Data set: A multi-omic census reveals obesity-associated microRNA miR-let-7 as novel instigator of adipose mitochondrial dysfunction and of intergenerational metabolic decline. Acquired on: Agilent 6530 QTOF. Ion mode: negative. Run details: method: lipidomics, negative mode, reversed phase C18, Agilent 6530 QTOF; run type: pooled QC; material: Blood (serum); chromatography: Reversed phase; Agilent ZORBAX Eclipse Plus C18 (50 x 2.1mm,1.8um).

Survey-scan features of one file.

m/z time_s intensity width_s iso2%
135.028 64 1.8e3 16 -
138.018 64 1.7e3 88 -
415.300 64 1.5e3 15 -
490.283 64 1.4e3 8 -
743.361 64 1.4e3 12 -
1019.609 64 1.4e3 10 -
1641.009 64 1.4e3 5 -
325.180 64 1.4e3 9 -
603.617 64 1.3e3 7 -
561.306 64 1.2e3 10 -
299.255 65 2.2e3 3 -
800.419 65 1.7e3 4 -
1043.608 65 1.4e3 6 -
1204.682 65 1.4e3 8 -
774.441 65 1.3e3 8 -
433.060 65 1.8e3 5 -
766.361 65 1.8e3 11 -
449.147 65 1.1e3 11 -
133.030 66 1.3e3 4 -
173.076 66 1.3e3 7 -
761.344 66 1.2e3 8 -
351.212 66 2.9e3 8 -
321.213 66 2.4e3 4 -
279.226 66 2.4e3 3 -
730.411 66 2.0e3 8 -
483.244 66 1.6e3 6 -
709.365 66 1.5e3 6 -
381.247 66 1.5e3 7 -
553.322 66 1.3e3 3 -
397.231 66 1.2e3 4 -
566.340 67 3.3e3 7 -
239.059 67 3.1e3 12 -
155.000 67 2.9e3 15 -
217.120 67 2.1e3 6 -
629.352 67 1.8e3 8 -
369.204 67 1.7e3 5 -
374.996 67 1.5e3 5 -
361.159 67 1.4e3 6 -
625.164 67 1.3e3 9 -
715.369 67 1.2e3 9 -
697.359 67 2.1e3 7 -
421.156 67 1.9e3 5 -
352.211 67 1.9e3 23 -
729.386 67 1.4e3 7 -
757.408 67 1.2e3 7 -
220.080 67 1.2e3 18 -
674.390 68 3.0e3 7 -
756.394 68 2.2e3 7 -
225.008 68 2.2e3 6 -
171.135 68 2.0e3 6 -
353.206 68 1.9e3 6 -
203.029 68 1.4e3 9 -
592.317 68 1.1e3 5 -
559.288 68 2.6e3 7 -
283.030 68 2.1e3 20 -
375.188 68 2.0e3 4 -
511.307 68 2.0e3 8 -
519.287 68 1.5e3 5 -
469.027 68 1.2e3 3 -
311.166 68 1.2e3 7 -
158.935 68 1.1e3 6 -
253.030 69 2.4e3 6 -
670.388 69 1.9e3 6 -
294.183 69 1.8e3 5 -
239.123 69 1.3e3 11 -
403.225 69 1.3e3 6 -
143.021 69 3.4e3 56 -
599.322 69 3.2e3 5 -
606.356 69 2.8e3 3 -
224.022 69 2.4e3 25 -
1155.679 69 1.1e3 10 -
686.375 70 2.9e3 13 -
652.370 70 1.7e3 8 -
601.374 70 2.5e3 7 -
133.031 70 1.3e3 7 -
600.344 70 1.3e3 5 -
995.603 70 1.3e3 4 -
532.302 71 2.2e3 4 -
612.320 71 1.6e3 12 -
585.348 71 1.5e3 7 -
299.251 71 2.2e3 5 -
475.233 71 2.1e3 5 -
306.174 71 1.6e3 12 -
242.971 71 1.1e3 19 -
1207.670 72 2.5e3 5 26
1213.685 72 2.4e3 7 31
435.250 72 2.0e3 8 -
1627.013 72 1.5e3 4 58
1295.688 72 1.1e3 7 -
236.970 72 2.0e3 24 -
441.262 72 1.9e3 11 -
639.363 72 1.3e3 9 -
301.001 73 3.2e3 30 -
531.335 73 2.7e3 3 -
558.341 73 2.4e3 7 -
1100.696 73 1.7e3 9 -
1571.023 73 1.6e3 5 -
761.448 73 1.5e3 11 -
473.256 73 1.3e3 8 -
250.008 73 1.2e3 11 -
